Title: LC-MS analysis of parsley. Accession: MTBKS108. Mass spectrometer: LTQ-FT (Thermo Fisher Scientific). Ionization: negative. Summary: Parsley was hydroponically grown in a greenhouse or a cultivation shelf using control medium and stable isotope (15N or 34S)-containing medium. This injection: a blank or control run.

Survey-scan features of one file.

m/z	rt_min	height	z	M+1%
736.712	73.94	4.9e3	-	-
236.103	73.98	5.3e3	-	-
526.220	73.98	4.8e3	-	-
587.359	74.02	1.8e5	1	37
236.106	74.02	9.3e4	1	13
221.155	74.02	7.3e4	1	12
220.147	74.02	4.3e4	1	12
609.341	74.02	3.5e4	1	37
640.270	74.02	1.0e4	1	31
581.596	74.02	1.0e4	-	-
650.018	74.02	8.0e3	-	-
1381.241	74.02	6.9e3	-	-
613.908	74.02	6.7e3	-	-
625.314	74.02	6.4e3	1	29
736.689	74.02	6.2e3	-	-
690.645	74.02	5.5e3	-	-
552.518	74.02	5.4e3	-	-
935.459	74.02	5.2e3	1	47
1105.009	74.02	5.1e3	-	-
850.018	74.02	4.6e3	-	-
293.180	74.02	4.4e3	-	-
442.018	74.02	4.3e3	-	-
409.277	74.02	3.3e3	-	-
294.179	74.06	8.9e4	1	8
220.147	74.06	3.9e4	1	13
526.204	74.06	8.1e3	-	-
480.450	74.06	6.0e3	-	-
671.311	74.06	5.6e3	1	47
687.283	74.06	4.0e3	-	-
221.155	74.09	6.4e4	1	13
393.101	74.09	4.2e3	-	-
712.359	74.09	3.9e3	1	41
442.015	74.09	3.6e3	-	-
850.007	74.09	3.4e3	-	-
222.158	74.13	9.7e3	-	-
221.150	74.13	6.1e3	-	-
581.601	74.13	5.7e3	-	-
361.163	74.13	4.6e3	-	-
650.003	74.13	3.9e3	-	-
251.072	74.16	5.8e4	-	-
